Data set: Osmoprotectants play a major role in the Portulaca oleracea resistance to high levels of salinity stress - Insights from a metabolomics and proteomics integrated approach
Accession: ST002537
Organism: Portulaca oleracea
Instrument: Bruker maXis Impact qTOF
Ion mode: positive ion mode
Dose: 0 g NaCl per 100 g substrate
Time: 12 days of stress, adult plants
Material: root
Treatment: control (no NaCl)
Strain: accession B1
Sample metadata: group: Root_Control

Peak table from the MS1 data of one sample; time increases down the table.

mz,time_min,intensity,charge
759.2,11.46,1.1e3,-
430.9,11.46,1.0e3,-
681.2,11.46,8.3e2,-
362.9,11.47,1.5e3,-
739.2,11.47,1.0e3,-
983.7,11.47,8.3e2,-
327.2,11.49,1.5e3,-
301.1,11.49,1.3e3,-
700.8,11.49,1.0e3,-
897.1,11.49,9.4e2,-
810.1,11.49,9.0e2,-
623.0,11.49,8.6e2,-
327.2,11.51,1.3e3,-
491.8,11.52,1.3e3,-
482.4,11.52,9.5e2,-
720.2,11.53,1.1e3,-
301.1,11.54,1.3e3,-
809.6,11.54,8.6e2,-
739.5,11.55,9.7e2,-
351.1,11.55,8.4e2,-
647.5,11.55,8.3e2,-
923.0,11.56,1.1e3,-
662.1,11.56,9.8e2,-
1013.2,11.56,8.9e2,-
926.2,11.56,9.4e2,-
430.9,11.56,9.1e2,-
855.6,11.57,9.6e2,-
353.3,11.57,8.7e2,-
778.6,11.57,8.4e2,-
797.9,11.59,1.1e3,-
424.9,11.60,1.2e3,-
471.8,11.61,1.4e3,-
468.4,11.61,9.4e2,-
868.1,11.61,8.2e2,-
642.8,11.61,1.0e3,-
797.6,11.61,9.6e2,-
327.2,11.62,1.3e3,-
441.3,11.62,1.3e3,-
816.6,11.62,9.0e2,-
293.2,11.63,1.4e3,-
388.2,11.63,9.6e2,-
523.9,11.63,9.4e2,-
362.9,11.64,1.2e3,-
308.2,11.64,8.7e2,-
299.2,11.65,8.4e2,-
307.2,11.66,2.2e3,-
409.4,11.66,1.4e3,-
315.2,11.66,8.8e2,-
693.5,11.66,1.1e3,-
367.1,11.67,8.7e2,-
867.6,11.68,9.6e2,-
549.4,11.68,9.3e2,-
739.9,11.68,9.0e2,-
1042.2,11.68,8.8e2,-
301.1,11.69,1.5e3,-
307.2,11.70,2.2e3,-
471.4,11.70,1.1e3,-
327.2,11.71,1.4e3,-
778.2,11.71,1.1e3,-
471.8,11.72,2.0e3,-
631.5,11.72,1.6e3,-
410.4,11.72,1.2e3,-
648.5,11.72,1.1e3,-
1013.2,11.72,8.2e2,-
354.3,11.73,9.0e2,-
913.7,11.73,8.5e2,-
307.2,11.74,2.3e3,-
430.9,11.74,1.1e3,-
855.6,11.74,9.6e2,-
839.1,11.74,9.6e2,-
751.5,11.74,9.3e2,-
809.6,11.75,1.0e3,-
453.4,11.75,9.6e2,-
632.5,11.75,9.5e2,-
836.3,11.76,8.8e2,-
409.4,11.77,1.4e3,-
681.5,11.77,1.2e3,-
486.3,11.77,1.2e3,-
700.8,11.77,1.1e3,-
781.1,11.78,9.2e2,-
495.8,11.78,8.2e2,-
758.5,11.79,9.6e2,-
393.4,11.81,1.6e3,-
453.5,11.81,1.3e3,-
955.2,11.81,8.7e2,-
378.9,11.82,9.9e2,-
1041.7,11.82,8.9e2,-
299.2,11.82,8.3e2,-
475.4,11.83,1.6e3,-
461.4,11.83,1.1e3,-
471.4,11.83,1.1e3,-
925.7,11.84,1.0e3,-
835.9,11.85,1.1e3,-
817.3,11.85,9.6e2,-
313.2,11.85,9.2e2,-
327.2,11.86,1.6e3,-
301.1,11.86,1.4e3,-
809.6,11.86,8.4e2,-
353.3,11.86,8.9e2,-
430.9,11.87,1.0e3,-
720.2,11.87,9.1e2,-
362.9,11.89,1.4e3,-
324.2,11.89,1.0e3,-
509.8,11.89,8.2e2,-
722.5,11.90,8.6e2,-
327.2,11.91,1.4e3,-
471.8,11.91,1.2e3,-
406.3,11.91,9.6e2,-
896.6,11.91,9.4e2,-
438.4,11.91,8.9e2,-
523.9,11.92,1.2e3,-
549.4,11.92,1.0e3,-
836.6,11.92,9.0e2,-
926.2,11.94,9.9e2,-
363.3,11.94,8.4e2,-
758.5,11.94,8.4e2,-
294.9,11.95,2.5e3,-
984.2,11.95,8.9e2,-
664.5,11.95,8.9e2,-
955.2,11.95,8.6e2,-
327.2,11.96,1.3e3,-
700.8,11.96,1.1e3,-
868.1,11.96,8.7e2,-
526.4,11.96,9.6e2,-
894.3,11.97,8.4e2,-
293.2,11.98,1.6e3,-
797.2,11.98,8.2e2,-
307.2,11.99,2.4e3,-
424.9,11.99,1.1e3,-
700.5,11.99,1.1e3,-
294.9,12.00,2.2e3,-
353.3,12.00,8.1e2,-
339.3,12.01,1.3e3,-
372.9,12.01,9.2e2,-
327.1,12.01,1.5e3,-
681.5,12.01,9.9e2,-
315.2,12.01,9.0e2,-
388.2,12.01,8.2e2,-
362.9,12.02,1.6e3,-
550.6,12.02,9.4e2,-
430.9,12.02,8.8e2,-
301.1,12.03,1.4e3,-
720.2,12.03,9.3e2,-
344.2,12.05,1.0e3,-
739.2,12.05,9.6e2,-
751.5,12.05,9.1e2,-
486.3,12.05,8.8e2,-
623.0,12.05,8.4e2,-
307.2,12.06,2.4e3,-
306.1,12.06,1.9e3,-
327.2,12.06,1.4e3,-
368.4,12.06,1.0e3,-
295.0,12.06,2.0e3,-
855.6,12.06,8.8e2,-
752.0,12.06,8.2e2,-
631.5,12.07,1.4e3,-
896.6,12.07,1.2e3,-
378.9,12.07,1.0e3,-
647.5,12.09,1.8e3,1
293.1,12.09,1.2e3,-
307.2,12.10,2.2e3,-
388.2,12.10,1.1e3,-
885.6,12.11,1.3e3,-
780.6,12.11,1.0e3,-
424.4,12.11,9.5e2,-
479.3,12.11,8.2e2,-
864.7,12.11,1.3e3,1
306.9,12.11,1.1e3,-
627.6,12.12,9.6e2,-
700.8,12.14,9.3e2,-
615.5,12.15,1.9e3,1
626.6,12.15,1.3e3,-
637.5,12.15,1.2e3,-
874.6,12.15,1.1e3,-
313.1,12.15,8.7e2,-
362.9,12.16,1.4e3,-
327.2,12.16,1.4e3,-
653.5,12.16,9.6e2,-
388.2,12.16,8.8e2,-
797.9,12.16,8.7e2,-
307.2,12.17,2.3e3,-
293.2,12.18,1.5e3,-
301.1,12.18,1.4e3,-
623.1,12.19,9.7e2,-
550.6,12.19,9.2e2,-
926.2,12.19,9.0e2,-
778.2,12.19,8.8e2,-
362.9,12.20,1.5e3,-
526.4,12.20,8.2e2,-
925.7,12.21,1.0e3,-
777.9,12.21,9.4e2,-
896.6,12.21,8.8e2,-
781.1,12.21,8.7e2,-
468.4,12.21,9.9e2,-
719.9,12.22,1.5e3,-
388.3,12.22,8.7e2,-
327.2,12.23,1.3e3,-
486.3,12.26,9.5e2,-
839.1,12.26,8.2e2,-
307.2,12.26,2.1e3,-
362.9,12.26,1.4e3,-
838.6,12.26,9.2e2,-
1042.2,12.26,9.0e2,-
700.5,12.26,8.8e2,-
809.6,12.29,8.6e2,-
954.7,12.30,1.0e3,-
720.2,12.30,8.3e2,-
360.3,12.31,1.0e3,-
810.1,12.31,9.6e2,-
816.9,12.31,9.4e2,-
836.6,12.32,8.4e2,-
797.6,12.32,8.2e2,-
482.4,12.33,1.1e3,-
700.8,12.33,1.1e3,-
388.2,12.33,1.1e3,-
778.6,12.35,9.0e2,-
955.2,12.35,8.6e2,-
722.5,12.35,8.6e2,-
984.2,12.35,9.1e2,-
327.2,12.36,1.7e3,-
362.9,12.36,1.4e3,-
430.9,12.36,9.0e2,-
471.8,12.38,1.3e3,-
923.0,12.38,1.0e3,-
297.9,12.38,9.1e2,-
285.0,12.39,1.8e3,-
549.4,12.39,9.9e2,-
896.6,12.40,1.2e3,-
654.3,12.40,1.0e3,-
523.9,12.40,9.2e2,-
911.7,12.40,1.1e3,-
722.5,12.42,9.4e2,-
983.7,12.43,9.4e2,-
868.1,12.43,9.4e2,-
739.5,12.43,8.6e2,-
780.6,12.44,1.1e3,-
816.9,12.44,8.8e2,-
489.8,12.45,1.3e3,-
327.2,12.45,1.2e3,-
301.1,12.45,1.5e3,-
838.6,12.45,9.0e2,-
339.3,12.46,1.2e3,-
438.4,12.46,8.6e2,-
719.9,12.47,8.6e2,-
461.4,12.47,8.4e2,-
315.2,12.48,1.1e3,-
1042.2,12.48,9.6e2,-
367.1,12.48,8.2e2,-
344.2,12.50,9.2e2,-
307.2,12.50,2.4e3,-
285.0,12.50,1.5e3,-
700.8,12.50,1.1e3,-
797.6,12.50,1.1e3,-
700.5,12.51,1.0e3,-
362.9,12.52,1.2e3,-
758.5,12.52,1.1e3,-
664.5,12.52,9.6e2,-
486.3,12.52,8.3e2,-
294.9,12.53,2.6e3,-
339.3,12.54,9.1e2,-
492.9,12.55,8.8e2,-
388.2,12.55,8.4e2,-
523.8,12.56,8.9e2,-
890.7,12.56,8.4e2,-
489.8,12.57,1.3e3,-
406.3,12.57,1.2e3,-
308.2,12.57,8.9e2,-
327.2,12.58,1.6e3,-
816.9,12.58,8.6e2,-
368.9,12.58,8.2e2,-
867.6,12.60,1.0e3,-
720.2,12.60,8.8e2,-
719.9,12.60,8.7e2,-
722.5,12.61,9.1e2,-
838.6,12.61,8.2e2,-
523.9,12.62,1.2e3,-
362.9,12.62,1.1e3,-
810.1,12.62,8.3e2,-
482.4,12.63,9.0e2,-
926.2,12.64,9.7e2,-
882.7,12.65,1.3e3,1
327.2,12.65,1.2e3,-
868.1,12.65,1.0e3,-
809.6,12.65,9.9e2,-
397.3,12.65,9.4e2,-
549.4,12.66,8.3e2,-
471.8,12.67,9.7e2,-
430.9,12.67,9.5e2,-
301.1,12.68,1.4e3,-
433.3,12.68,1.2e3,-
894.3,12.68,9.1e2,-
438.4,12.68,8.7e2,-
327.2,12.69,1.4e3,-
359.3,12.69,1.0e3,-
353.3,12.69,1.0e3,-
904.7,12.70,1.0e3,-
430.9,12.70,9.9e2,-
327.2,12.71,1.5e3,-
777.9,12.71,1.1e3,-
839.1,12.71,1.0e3,-
925.7,12.71,9.3e2,-
887.7,12.71,8.5e2,-
424.9,12.72,1.4e3,-
681.5,12.72,1.0e3,-
693.5,12.72,8.4e2,-
700.5,12.72,8.1e2,-
903.7,12.73,1.5e3,-
662.1,12.73,8.4e2,-
984.2,12.73,8.2e2,-
882.7,12.74,1.4e3,1
983.7,12.74,9.5e2,-
797.2,12.74,8.6e2,-
509.8,12.74,8.2e2,-
430.9,12.76,9.9e2,-
307.2,12.77,2.3e3,-
739.5,12.77,1.1e3,-
926.2,12.77,9.8e2,-
780.6,12.77,9.2e2,-
362.9,12.78,1.6e3,-
777.9,12.80,9.5e2,-
489.8,12.80,8.2e2,-
1013.2,12.81,1.0e3,-
838.6,12.81,9.9e2,-
836.6,12.81,8.6e2,-
836.3,12.83,1.2e3,-
362.9,12.84,1.1e3,-
867.6,12.84,1.0e3,-
758.2,12.84,9.0e2,-
758.5,12.85,9.3e2,-
471.8,12.85,1.3e3,-
327.1,12.85,1.3e3,-
301.1,12.85,1.2e3,-
339.3,12.86,1.1e3,-
341.3,12.86,8.7e2,-
367.1,12.88,9.8e2,-
550.6,12.89,9.6e2,-
984.2,12.89,9.0e2,-
855.6,12.90,9.6e2,-
307.2,12.90,2.4e3,-
294.9,12.90,2.4e3,-
664.5,12.90,8.3e2,-
327.2,12.91,1.7e3,-
693.5,12.91,8.8e2,-
362.9,12.92,1.2e3,-
662.1,12.92,1.1e3,-
507.5,12.92,1.0e3,-
308.2,12.92,1.0e3,-
344.2,12.93,1.2e3,-
701.6,12.93,9.4e2,-
954.7,12.95,9.5e2,-
797.9,12.95,8.1e2,-
700.5,12.96,1.0e3,-
875.0,12.96,9.0e2,-
307.2,12.98,2.4e3,-
897.1,12.98,9.8e2,-
473.8,12.98,8.2e2,-
354.3,12.99,1.1e3,-
433.3,12.99,9.6e2,-
1129.3,12.99,9.0e2,-
388.2,12.99,8.4e2,-
719.9,13.00,8.8e2,-
301.1,13.00,1.2e3,-
486.3,13.02,8.4e2,-
810.1,13.02,8.2e2,-
700.8,13.03,1.0e3,-
301.1,13.04,1.6e3,-
955.2,13.04,1.1e3,-
406.3,13.04,8.9e2,-
430.9,13.05,9.1e2,-
293.2,13.05,1.5e3,-
661.8,13.06,9.8e2,-
722.5,13.06,9.6e2,-
362.9,13.07,1.2e3,-
424.9,13.07,1.2e3,-
701.6,13.07,1.2e3,-
789.6,13.08,1.2e3,-
809.6,13.08,1.0e3,-
816.9,13.08,9.0e2,-
983.7,13.08,8.6e2,-
301.1,13.09,1.3e3,-
685.6,13.09,8.2e2,-
758.9,13.10,1.3e3,-
327.2,13.10,1.8e3,-
550.6,13.10,9.3e2,-
984.7,13.10,9.0e2,-
926.2,13.11,8.4e2,-
701.6,13.13,1.9e3,-
327.2,13.13,1.1e3,-
778.6,13.13,8.7e2,-
952.7,13.14,8.2e2,-
301.1,13.15,1.5e3,-
383.4,13.15,1.4e3,-
797.6,13.15,1.1e3,-
680.6,13.15,9.9e2,-
654.3,13.15,9.3e2,-
1041.7,13.15,8.2e2,-
329.2,13.16,1.9e3,-
344.2,13.16,9.6e2,-
861.6,13.17,9.2e2,-
482.4,13.17,9.0e2,-
